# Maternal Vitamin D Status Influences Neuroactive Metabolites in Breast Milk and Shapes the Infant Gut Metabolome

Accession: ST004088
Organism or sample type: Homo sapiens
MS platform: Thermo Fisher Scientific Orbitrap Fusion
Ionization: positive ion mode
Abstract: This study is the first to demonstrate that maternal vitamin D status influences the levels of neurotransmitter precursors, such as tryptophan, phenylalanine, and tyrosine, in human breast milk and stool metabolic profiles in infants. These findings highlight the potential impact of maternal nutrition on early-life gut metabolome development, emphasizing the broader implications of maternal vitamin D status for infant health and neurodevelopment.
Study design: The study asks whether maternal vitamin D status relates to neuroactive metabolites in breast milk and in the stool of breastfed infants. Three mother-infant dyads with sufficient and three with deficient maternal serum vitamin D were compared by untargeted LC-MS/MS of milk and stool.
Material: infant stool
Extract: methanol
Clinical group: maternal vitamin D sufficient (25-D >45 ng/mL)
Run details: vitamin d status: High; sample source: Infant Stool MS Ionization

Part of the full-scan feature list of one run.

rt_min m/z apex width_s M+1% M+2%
32.61 111.020 1.7e5 1 - -
32.62 139.988 1.9e5 6 - -
32.63 124.087 2.7e5 2 7 -
32.65 136.022 3.9e5 4 - -
32.65 111.020 3.1e5 3 - -
32.65 144.982 2.1e5 9 - -
32.72 139.988 1.8e5 2 - -
32.76 136.022 2.4e5 2 - -
32.80 136.022 3.2e5 6 - -
32.80 111.020 2.2e5 3 - -
32.86 139.988 1.6e5 4 - -
32.88 136.022 2.7e5 2 - -
32.88 144.982 2.0e5 13 - -
32.89 124.087 2.0e5 21 - -
32.89 139.988 1.4e5 8 - -
33.02 144.982 1.6e5 5 - -
33.04 136.022 2.5e5 5 - -
33.04 111.020 2.5e5 3 - -
33.05 139.988 1.4e5 6 - -
33.06 144.982 1.5e5 8 - -
33.10 338.342 1.4e6 9 24 3
33.12 111.020 2.4e5 7 - -
33.20 144.982 1.4e5 3 - -
33.21 139.988 1.7e5 8 - -
33.22 124.087 1.4e5 2 - -
33.23 111.020 2.4e5 1 - -
33.23 136.022 2.3e5 5 - -
33.30 111.020 1.6e5 7 - -
33.35 136.022 1.6e5 7 - -
33.41 111.020 1.7e5 3 - -
33.44 338.342 3.5e5 2 27 -
33.57 111.020 2.1e5 2 - -
33.57 136.022 1.9e5 4 - -
33.57 124.087 1.4e5 5 5 -
33.60 371.316 7.2e5 5 27 -
33.60 601.486 7.0e5 4 47 10
33.60 338.342 2.9e5 2 24 -
33.60 393.298 2.4e5 5 25 -
33.74 338.342 2.9e5 2 25 2
33.75 601.486 8.1e5 2 45 10
33.75 372.319 2.4e5 2 12 -
33.75 139.988 1.4e5 2 4 -
34.01 371.316 7.7e5 7 27 3
34.01 601.486 6.1e5 11 48 9
34.01 393.298 3.0e5 7 24 -
34.01 338.342 2.0e5 7 20 3
34.02 139.988 1.4e5 2 5 39
34.03 136.022 1.3e5 5 - -
34.10 111.020 1.5e5 3 - -
34.20 601.486 4.7e5 2 47 9
34.20 393.298 2.5e5 2 24 -
34.20 372.319 1.6e5 2 14 -
34.24 111.020 2.1e5 2 - -
34.29 111.020 2.0e5 3 - -
34.31 601.486 6.0e5 3 44 -
34.31 139.988 1.6e5 2 - -
34.33 111.020 1.7e5 2 - -
34.34 111.020 2.4e5 3 - -
34.36 136.022 1.3e5 2 - -
34.46 111.020 2.6e5 2 - -
34.51 111.020 1.7e5 2 - -
34.54 136.022 1.3e5 11 - -
34.66 111.020 2.8e5 3 - -
34.66 139.988 1.9e5 3 - -
34.66 136.022 1.5e5 3 - -
34.72 111.020 3.1e5 2 - -
34.75 139.988 2.4e5 2 - -
34.78 111.020 4.3e5 4 - -
34.80 112.018 1.4e5 5 - -
34.85 112.018 2.0e5 3 - -
34.89 601.485 6.8e5 6 45 8
34.93 115.964 2.3e5 2 - -
34.93 186.981 1.6e5 4 - -
34.94 100.510 2.8e5 4 - -
34.96 102.034 3.2e5 3 - -
34.97 115.964 3.0e5 2 - -
34.97 111.522 1.6e5 5 - -
34.98 100.510 3.4e5 2 - -
34.98 117.960 1.3e5 5 - -
34.98 139.988 2.3e6 14 4 -
34.98 153.993 3.0e5 10 4 -
34.98 139.018 2.5e5 9 4 -
34.98 184.002 2.1e5 14 6 41
34.98 209.013 2.0e5 13 8 15
34.99 111.020 2.4e6 5 0 6
34.99 112.018 9.1e5 7 0 4
34.99 184.985 5.9e5 11 6 39
34.99 207.017 4.8e5 7 - -
34.99 165.991 4.6e5 14 5 39
34.99 102.034 4.2e5 6 - -
34.99 112.967 3.6e5 10 2 -
34.99 115.964 3.6e5 3 - -
34.99 167.013 3.1e5 8 5 -
34.99 111.522 2.1e5 9 - -
34.99 181.988 1.4e5 8 7 -
35.00 100.510 3.7e5 16 - -
35.00 125.986 3.0e5 7 3 -
35.02 141.983 7.7e5 7 - -
35.02 156.991 4.7e5 24 4 39
35.03 111.020 2.4e6 7 - -
35.03 115.964 3.8e5 6 3 38
35.04 115.964 3.7e5 2 3 39
35.05 112.018 8.1e5 3 - -
35.13 111.020 1.4e6 2 - -
35.13 144.982 3.2e5 17 5 44
35.13 223.988 2.0e5 30 7 -
35.14 543.983 1.7e5 26 15 42
35.20 112.018 3.5e5 7 - -
35.21 111.020 1.0e6 13 - -
35.29 113.964 5.1e5 5 - -
35.31 128.951 2.4e5 7 - -
35.33 113.964 7.0e5 3 - -
35.38 141.983 2.0e5 6 - -
35.44 129.055 1.3e5 12 - -
35.44 113.964 1.0e6 6 - -
35.49 199.988 1.7e5 12 - -
35.59 113.964 1.4e6 4 - -
35.60 182.985 3.7e5 20 - -
35.61 113.964 1.4e6 6 - -
35.62 115.964 1.6e5 5 - -
35.64 128.951 6.0e5 18 - -
35.65 141.983 1.3e5 20 - -
35.68 156.991 1.7e5 3 - -
35.73 110.020 2.7e5 63 - -
35.73 156.991 1.8e5 3 - -
35.77 128.951 7.0e5 8 - -
35.77 156.991 1.6e5 3 - -
35.79 154.990 1.3e6 52 - -
35.80 113.964 1.5e6 13 - -
35.81 115.964 1.5e5 2 - -
35.83 113.964 1.5e6 2 - -
35.83 156.991 1.6e5 6 - -
35.83 128.951 7.0e5 3 - -
35.83 182.985 4.2e5 16 - -
35.86 115.964 1.4e5 2 - -
35.86 129.055 1.4e5 27 - -
35.89 169.977 9.0e5 85 2 -
35.92 128.951 7.3e5 5 - -
35.96 186.956 2.8e6 98 - -
35.96 113.964 1.6e6 7 - -
35.96 137.987 3.6e5 79 - -
35.96 156.966 1.6e5 92 - -
35.96 182.985 4.0e5 11 - -
35.97 199.988 2.3e5 63 - -
35.99 141.959 2.9e5 42 - -
35.99 115.964 1.4e5 2 - -
36.02 128.951 7.5e5 5 - -
36.05 158.961 2.6e6 95 - -
36.05 129.055 1.5e5 12 - -
36.06 113.964 1.5e6 6 - -
36.06 184.961 1.7e5 96 5 -
36.11 128.951 7.8e5 7 - -
36.13 146.961 2.0e5 97 2 -
36.13 111.985 1.6e5 81 3 -
36.16 113.964 1.5e6 5 - -
36.16 128.951 7.8e5 2 2 -
36.16 176.972 2.9e5 98 - -
36.21 154.990 1.0e6 35 - -
36.22 113.964 1.5e6 6 - -
36.27 129.055 1.5e5 4 - -
36.32 113.964 1.2e6 3 - -
36.37 114.972 1.5e5 149 - -
36.39 129.055 1.5e5 7 - -
36.43 128.951 6.7e5 2 - -
36.47 129.055 1.5e5 6 - -
36.48 113.964 1.2e6 8 - -
36.48 128.951 6.9e5 2 - -
36.52 129.055 1.5e5 5 - -
36.59 113.964 1.1e6 9 - -
36.61 129.055 1.5e5 3 - -
36.61 199.988 1.6e5 33 - -
36.63 128.951 5.9e5 7 - -
36.71 129.055 1.4e5 2 - -
36.72 113.964 1.0e6 7 - -
36.73 128.951 5.1e5 53 - -
36.74 172.956 2.6e5 74 4 32
36.76 129.055 1.4e5 3 - -
36.80 129.055 1.4e5 4 - -
36.86 169.977 4.1e5 29 - -
36.92 113.964 9.9e5 8 - -
36.92 129.055 1.4e5 2 - -
36.94 113.964 9.7e5 4 - -
36.97 201.976 1.9e5 7 5 41
36.99 129.055 1.5e5 5 - -
37.00 201.976 1.9e5 4 5 41
37.01 199.975 1.7e5 13 5 -
37.05 113.964 8.8e5 3 - -
37.15 129.055 1.4e5 6 - -
37.16 113.964 9.8e5 5 - -
37.23 129.055 1.4e5 4 - -
37.25 113.964 9.7e5 9 - -
37.32 129.055 1.4e5 13 - -
37.43 113.964 9.3e5 5 - -
37.50 113.964 9.0e5 4 - -
37.55 113.964 8.4e5 2 - -
37.63 129.055 1.4e5 4 - -
37.68 129.055 1.4e5 4 - -
37.75 129.055 1.4e5 6 - -
37.84 186.185 1.3e5 2 - -
37.85 129.055 1.3e5 5 - -
37.86 113.964 7.6e5 4 - -
37.95 129.055 1.3e5 4 - -
37.98 129.055 1.4e5 6 - -
38.03 113.964 8.3e5 5 - -
38.10 113.964 7.8e5 3 - -
38.14 113.964 7.4e5 2 - -
38.14 129.055 1.3e5 6 - -
38.29 113.964 7.7e5 2 - -
38.36 129.055 1.4e5 9 - -
38.47 113.964 7.7e5 6 - -
38.59 113.964 7.4e5 2 - -
38.59 186.956 6.1e5 10 - -
38.75 186.956 5.8e5 2 - -
38.79 186.956 5.8e5 9 - -
38.97 186.956 5.5e5 4 - -
38.98 113.964 7.4e5 7 - -
39.15 186.956 5.0e5 8 - -
39.22 113.964 7.6e5 3 - -
39.31 113.964 7.2e5 6 - -
39.39 113.964 7.1e5 3 - -
